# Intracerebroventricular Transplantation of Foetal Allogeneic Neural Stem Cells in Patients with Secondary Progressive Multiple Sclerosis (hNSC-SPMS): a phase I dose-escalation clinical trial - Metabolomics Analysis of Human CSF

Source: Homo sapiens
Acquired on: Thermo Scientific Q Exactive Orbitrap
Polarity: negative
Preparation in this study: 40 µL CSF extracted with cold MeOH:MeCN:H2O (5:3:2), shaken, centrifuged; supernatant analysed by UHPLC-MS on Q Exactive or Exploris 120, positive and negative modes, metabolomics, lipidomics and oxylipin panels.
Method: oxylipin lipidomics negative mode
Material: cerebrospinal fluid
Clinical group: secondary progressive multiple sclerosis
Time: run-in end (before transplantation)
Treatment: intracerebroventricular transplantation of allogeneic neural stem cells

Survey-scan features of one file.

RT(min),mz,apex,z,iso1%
0.89,322.8564,5.6e4,-,-
0.89,318.9528,5.5e4,-,-
0.89,471.8628,5.4e4,-,-
0.89,193.0727,5.1e4,-,-
0.89,423.9331,5.0e4,-,-
0.89,337.0136,4.8e4,-,-
0.89,206.9385,4.6e4,-,-
0.89,262.9006,4.4e4,-,-
0.89,320.8594,4.3e4,-,-
0.89,219.0886,4.2e4,-,-
0.89,192.9169,4.1e4,-,-
0.89,264.8978,4.0e4,-,-
0.89,479.9229,3.9e4,-,-
0.89,473.8597,3.7e4,-,-
0.89,340.9998,3.5e4,-,-
0.89,324.8535,3.2e4,-,-
0.89,353.9503,3.2e4,-,-
0.90,171.0268,1.8e5,-,-
0.90,103.9190,1.4e5,-,-
0.90,177.0221,6.9e4,-,-
0.90,198.9244,6.1e4,-,-
0.90,427.9199,4.9e4,-,-
0.90,182.9163,4.0e4,-,-
0.90,148.9669,3.7e4,-,-
0.90,121.8964,3.7e4,-,-
0.90,122.0237,3.0e4,-,-
0.91,181.9181,1.8e5,-,-
0.91,162.8417,1.6e5,-,-
0.91,167.8336,1.4e5,-,-
0.91,162.0665,1.3e5,-,-
0.91,164.8387,1.2e5,-,-
0.91,139.0504,1.0e5,-,-
0.91,180.9203,7.9e4,-,-
0.91,243.0846,5.0e4,-,-
0.91,120.8984,4.7e4,-,-
0.91,259.1304,3.7e4,-,-
0.91,241.9208,3.6e4,-,-
0.91,217.8951,3.5e4,-,-
0.91,144.8688,3.5e4,-,-
0.91,227.0537,9.9e4,-,-
0.91,172.9981,8.1e4,-,-
0.91,177.0776,8.1e4,-,-
0.91,201.0775,6.6e4,-,-
0.91,224.0316,4.8e4,-,-
0.91,207.0885,4.3e4,-,-
0.91,172.0510,3.7e4,-,-
0.91,214.9702,3.1e4,-,-
0.91,221.8423,2.8e4,-,-
0.92,133.0397,1.3e5,-,-
0.92,208.9533,8.8e4,-,-
0.92,152.0457,8.7e4,-,-
0.92,128.8704,5.2e4,-,-
0.92,282.9584,4.1e4,-,-
0.92,292.9872,4.0e4,-,-
0.92,190.0618,3.9e4,-,-
0.92,350.9456,3.3e4,-,-
0.92,183.0269,3.1e4,-,-
0.92,163.0508,3.1e4,-,-
0.92,131.8753,2.9e4,-,-
0.92,340.9167,2.6e4,-,-
0.93,122.0349,2.2e5,-,-
0.93,131.0352,1.2e5,-,-
0.93,189.0777,9.7e4,-,-
0.93,118.0399,8.7e4,-,-
0.93,205.0728,5.0e4,-,-
0.93,150.0300,4.6e4,-,-
0.93,156.0560,4.3e4,-,-
0.93,510.8522,3.8e4,-,-
0.93,130.8675,3.6e4,-,-
0.93,217.0726,3.6e4,-,-
0.93,363.8811,3.2e4,-,-
0.93,190.0730,3.1e4,-,-
0.93,135.0191,3.1e4,-,-
0.93,148.0508,3.0e5,-,-
0.93,136.0507,2.4e5,-,-
0.93,127.0502,1.7e5,-,-
0.93,134.8937,1.1e5,-,-
0.93,187.0620,8.7e4,-,-
0.93,140.0456,8.7e4,-,-
0.93,144.0558,8.3e4,-,-
0.93,149.0460,7.9e4,-,-
0.93,178.0617,7.0e4,-,-
0.93,195.1135,4.3e4,-,-
0.93,198.0782,3.6e4,-,-
0.93,158.0353,3.4e4,-,-
0.93,199.0622,3.2e4,-,-
0.93,232.0841,3.1e4,-,-
0.93,142.9953,3.1e4,-,-
0.94,124.0505,1.8e5,-,-
0.94,163.0618,1.8e5,-,-
0.94,145.0512,1.5e5,-,-
0.94,121.0509,1.4e5,-,-
0.94,110.0348,1.2e5,-,-
0.94,175.0619,1.2e5,-,-
0.94,107.0239,1.1e5,-,-
0.94,160.0509,9.2e4,-,-
0.94,181.0502,8.4e4,-,-
0.94,119.0240,8.2e4,-,-
0.94,174.0667,8.2e4,-,-
0.94,164.0459,7.6e4,-,-
0.94,108.0191,7.0e4,-,-
0.94,116.0243,7.0e4,-,-
0.94,146.0351,6.7e4,-,-
0.94,127.8726,4.5e4,-,-
0.94,126.0298,4.5e4,-,-
0.94,191.0569,4.4e4,-,-
0.94,142.0402,4.2e4,-,-
0.94,129.8782,3.9e4,-,-
0.94,120.0192,3.8e4,-,-
0.94,228.0891,3.6e4,-,-
0.94,136.8908,3.4e4,-,-
0.94,203.0569,3.0e4,-,-
0.94,360.9747,2.9e4,-,-
0.94,181.0721,2.9e4,-,-
0.94,208.0726,2.4e4,-,-
0.95,134.0350,2.3e5,-,-
0.95,125.0346,1.6e5,-,-
0.95,162.0190,5.8e4,-,-
0.95,123.0189,5.3e4,-,-
0.95,141.0296,4.1e4,-,-
0.95,214.0732,3.8e4,-,-
0.95,325.8880,3.5e4,-,-
0.95,128.8770,2.9e4,-,-
0.95,206.9514,2.7e4,-,-
0.95,148.9489,2.7e4,-,-
0.95,130.0400,3.0e5,-,-
0.95,121.0396,1.7e5,-,-
0.95,175.0138,1.4e5,-,-
0.95,102.9556,1.1e5,-,-
0.95,107.0432,7.7e4,-,-
0.95,113.0345,6.7e4,-,-
0.95,238.9318,4.8e4,-,-
0.95,110.0236,4.7e4,-,-
0.95,177.0108,4.7e4,-,-
0.95,216.0890,4.6e4,-,-
0.95,126.8800,4.5e4,-,-
0.95,154.8977,4.4e4,-,-
0.95,213.0490,3.9e4,-,-
0.95,176.0461,3.6e4,-,-
0.95,196.0616,3.2e4,-,-
0.95,173.8685,3.1e4,-,-
0.95,127.0138,3.1e4,-,-
0.95,209.8336,2.4e4,-,-
0.95,363.8906,2.4e4,-,-
0.96,185.0426,1.0e5,-,-
0.96,104.9526,4.2e4,-,-
0.96,152.0708,3.0e4,-,-
0.96,306.9196,3.0e4,-,-
0.96,200.0937,2.5e4,-,-
0.97,131.0350,1.0e5,-,-
0.97,383.9767,3.5e4,-,-
0.97,145.9663,5.5e4,-,-
0.97,143.9506,2.7e4,-,-
0.98,104.9268,6.3e4,-,-
0.98,154.0501,3.6e4,-,-
0.98,182.8960,2.5e4,-,-
0.98,286.9700,2.4e4,-,-
0.98,189.8539,2.1e4,-,-
0.99,261.9421,3.1e5,-,-
0.99,290.9404,5.4e4,-,-
0.99,341.9085,3.5e4,-,-
0.99,176.9980,2.4e4,-,-
1.00,280.9896,4.7e4,-,-
1.00,170.8702,3.5e4,-,-
1.00,161.9614,1.4e5,-,-
1.00,151.0504,1.3e5,-,-
1.00,245.9470,1.2e5,-,-
1.00,291.8855,1.0e5,-,-
1.00,293.8828,7.4e4,-,-
1.00,186.9290,4.2e4,-,-
1.00,213.0255,4.0e4,-,-
1.00,204.9932,2.4e4,-,-
1.01,167.0195,1.6e5,-,-
1.01,335.9168,6.4e4,-,-
1.01,180.8991,5.5e4,-,-
1.01,136.8936,5.5e4,-,-
1.01,183.8974,4.1e4,-,-
1.01,411.9593,3.9e4,-,-
1.01,301.9142,3.6e4,-,-
1.01,307.9479,3.3e4,-,-
1.01,150.9880,3.2e4,-,-
1.01,311.9431,3.1e4,-,-
1.01,186.8651,2.9e4,-,-
1.01,209.8336,2.5e4,-,-
1.01,155.0706,2.5e4,-,-
1.01,202.1082,2.2e4,-,-
1.02,207.8365,6.3e4,-,-
1.02,215.8684,3.0e4,-,-
1.02,306.9195,3.0e4,-,-
1.02,139.0158,2.5e4,-,-
1.02,225.9156,8.5e4,-,-
1.02,585.9820,5.0e4,1,42
1.02,200.9488,4.1e4,-,-
1.02,225.8972,3.8e4,-,-
1.02,661.9982,2.6e4,-,-
1.02,397.8888,2.6e4,-,-
1.02,217.8656,2.5e4,-,-
1.02,189.8634,2.1e4,-,-
1.03,267.9292,9.7e4,-,-
1.03,357.9246,8.6e4,-,-
1.03,248.9607,8.4e4,-,-
1.03,205.8395,6.9e4,-,-
1.03,189.9565,6.3e4,-,-
1.03,379.9066,4.0e4,-,-
1.03,316.9483,3.7e4,-,-
1.03,139.9071,3.7e4,-,-
1.03,660.0012,3.1e4,-,-
1.03,168.0659,2.5e4,-,-
1.03,199.0618,2.1e4,-,-
1.03,226.9660,2.0e4,-,-
1.04,156.9586,4.1e4,-,-
1.04,227.9126,2.9e4,-,-
1.04,328.9043,2.3e4,-,-
1.04,287.9419,5.1e4,-,-
1.04,136.9089,4.4e4,-,-
1.04,166.9236,4.0e4,-,-
1.04,329.9014,3.5e4,-,-
1.04,274.1316,2.4e4,-,-
1.04,179.0708,2.3e4,-,-
1.04,131.8753,2.2e4,-,-
1.05,254.9267,3.1e4,-,-
1.05,132.0656,2.2e4,-,-
1.06,225.0318,2.5e4,-,-
1.06,281.9504,2.3e4,-,-
1.06,158.0815,6.1e4,-,-
1.07,238.1198,2.4e4,-,-
1.07,112.9981,2.4e4,-,-
1.07,596.0108,2.3e4,-,-
1.07,551.1484,2.2e4,-,-
1.09,229.0692,1.6e5,-,-
1.09,361.9948,5.3e4,-,-
1.09,206.9513,4.8e4,-,-
1.09,237.0145,4.0e4,-,-
1.09,205.0980,2.3e4,-,-
1.10,185.0426,2.4e5,-,-
1.10,175.0137,2.1e5,-,-
1.10,177.0108,7.2e4,-,-
1.10,257.1007,6.6e4,-,-
1.10,383.9766,6.6e4,-,-
1.10,259.9992,4.6e4,-,-
1.10,243.0848,3.9e4,-,-
1.10,209.9498,3.8e4,-,-
1.10,261.9783,3.5e4,-,-
1.10,150.0552,3.1e4,-,-
1.10,219.9786,2.5e4,-,-
1.10,227.0534,2.5e4,-,-
1.10,154.9953,2.3e4,-,-
1.10,247.0138,6.0e4,-,-
1.10,194.9733,4.9e4,-,-
1.10,216.9803,3.7e4,-,-
1.10,129.0448,2.7e4,-,-
1.10,236.9848,2.2e4,-,-
1.10,307.8564,2.1e4,-,-
1.11,196.0724,2.3e4,-,-
1.11,241.1095,2.0e4,-,-
1.12,116.0342,2.2e4,-,-
1.12,237.0993,2.0e4,-,-
1.12,188.0926,2.4e4,-,-
1.12,191.0568,2.2e4,-,-
1.12,122.0600,2.1e4,-,-
1.13,198.0881,4.4e4,-,-
1.13,112.0504,3.3e4,-,-
1.13,228.0890,2.2e4,-,-
1.14,172.9907,1.5e5,-,-
1.14,137.0458,2.3e4,-,-
1.14,242.1048,2.3e4,-,-
1.14,174.0773,2.2e4,-,-
1.14,274.1316,2.1e4,-,-
1.14,136.9314,3.2e4,-,-
1.15,263.1042,1.2e5,-,-
1.15,153.0661,9.5e4,-,-
1.15,156.0658,3.8e4,-,-
1.15,244.1205,3.2e4,-,-
1.15,172.0510,2.6e4,-,-
1.15,227.0935,2.6e4,-,-
1.15,251.1152,2.5e4,-,-
1.15,260.1157,2.4e4,-,-
1.15,158.0352,2.2e4,-,-
1.16,232.1203,2.9e4,-,-
1.16,200.0826,2.1e4,-,-
1.16,187.0138,4.0e4,-,-
1.16,213.0776,2.9e4,-,-
1.16,223.1199,2.5e4,-,-
1.16,121.0589,2.3e4,-,-
1.17,197.0427,5.6e4,-,-
1.17,244.9978,4.6e4,-,-
1.17,125.8988,2.3e4,-,-
1.17,310.9314,2.1e4,-,-
1.17,435.0826,2.0e4,-,-
1.18,275.1518,2.9e4,-,-
1.18,200.0936,2.3e4,-,-
1.18,108.0555,2.2e4,-,-
1.18,237.0994,2.0e4,-,-
1.18,131.0353,1.2e5,-,-
1.18,164.9563,5.3e4,-,-
1.18,163.0507,2.3e4,-,-
1.19,166.0979,9.7e4,-,-
1.19,165.0662,9.5e4,-,-
1.19,170.8326,2.8e4,-,-
1.19,155.0706,2.2e4,-,-
1.19,242.0553,2.1e4,-,-
1.20,168.0659,2.6e4,-,-
1.20,213.1131,2.2e4,-,-
1.20,325.8881,2.1e4,-,-
1.20,339.9198,4.4e4,-,-
1.20,743.1408,2.2e4,-,-
1.21,165.0186,2.2e4,-,-
1.21,177.1027,2.2e4,-,-
1.22,225.0075,2.6e5,-,-
1.22,192.1138,4.3e4,-,-
1.22,150.9820,4.2e4,-,-
1.22,227.0040,2.7e4,-,-
1.22,117.0448,2.5e4,-,-
1.22,154.9954,2.3e4,-,-
1.22,423.9330,2.2e4,-,-
1.22,177.0399,2.1e4,-,-
1.22,226.0069,4.1e4,-,-
1.22,241.0696,3.0e4,-,-
1.22,139.0867,2.8e4,-,-
1.23,297.9011,3.4e4,-,-
1.23,132.0445,2.3e4,-,-
1.24,172.0972,2.3e4,-,-
1.24,209.1292,2.8e4,-,-
1.24,139.0158,2.4e4,-,-
1.24,250.1563,2.1e4,-,-
1.24,207.1248,2.0e4,-,-
1.26,229.8743,2.9e4,-,-
1.26,273.1360,2.1e4,-,-
1.27,146.9225,7.0e4,-,-
1.27,286.9700,2.5e4,-,-
1.27,227.9126,2.2e4,-,-
1.27,187.9412,2.1e4,-,-
1.28,143.0453,9.7e4,-,-
1.28,226.9660,2.1e4,-,-
1.28,226.0240,2.9e4,-,-
1.28,215.8684,2.2e4,-,-
1.29,144.9584,4.8e4,-,-
1.29,258.9162,2.0e4,-,-
1.30,138.0299,2.1e4,-,-
1.30,210.9500,2.1e4,-,-
1.30,182.8961,2.1e4,-,-
1.31,310.9315,2.1e4,-,-
1.32,199.0578,2.7e4,-,-
1.32,263.1518,2.2e4,-,-
1.32,197.9020,4.2e4,-,-
1.32,176.9979,3.0e4,-,-
1.33,210.1246,3.0e4,-,-
1.33,223.1087,2.4e4,-,-
1.33,216.9672,2.1e4,-,-
1.33,186.1131,2.0e4,-,-
1.34,206.9724,4.5e4,-,-
1.34,179.0709,2.3e4,-,-
1.35,180.9234,2.5e4,-,-
1.35,229.1444,2.3e4,-,-
1.36,134.9869,2.3e4,-,-
1.36,152.9777,6.0e4,-,-
1.36,365.8885,3.3e4,-,-
1.36,207.1136,3.3e4,-,-
1.36,211.1086,3.0e4,-,-
1.36,596.0109,2.8e4,-,-
1.36,204.9932,2.4e4,-,-
1.36,258.9789,2.1e4,-,-
1.36,242.0555,2.1e4,-,-
1.36,174.8866,2.1e4,-,-
1.36,606.0389,2.0e4,-,-
1.37,151.0868,5.6e4,-,-
1.37,660.0009,2.8e4,-,-
1.37,238.1199,2.2e4,-,-
1.38,199.1084,2.3e4,-,-
1.38,266.1515,2.1e4,-,-
1.38,233.9467,5.4e4,-,-
1.38,189.0076,3.3e4,-,-
1.38,661.9983,2.3e4,-,-
1.38,309.8568,2.3e4,-,-
1.39,178.9772,1.9e5,-,-
1.39,352.8546,2.1e4,-,-
1.40,261.9144,3.3e4,-,-
1.40,335.9611,2.5e4,-,-
1.40,250.1199,2.1e4,-,-
1.40,235.9262,1.9e5,-,-
1.40,131.0353,8.0e4,-,-
1.40,188.9487,5.1e4,-,-
1.41,181.8969,4.4e4,-,-
1.41,128.0706,3.1e4,-,-
1.41,310.9315,2.1e4,-,-
1.41,177.1027,2.1e4,-,-
1.41,239.1402,2.0e4,-,-
1.42,108.0443,6.9e4,-,-
1.42,307.8563,4.2e4,-,-
1.42,113.0708,3.2e5,1,7
1.42,140.0707,1.2e5,-,-
1.42,124.0393,5.7e4,-,-
1.42,255.1353,3.1e4,-,-
1.42,278.8537,2.1e4,-,-
1.42,281.9685,2.1e4,-,-
1.43,190.9280,1.5e5,-,-
1.43,149.0711,1.4e5,-,-
1.43,102.9475,5.9e4,-,-
1.43,145.9299,5.2e4,-,-
1.43,157.0974,3.4e4,-,-
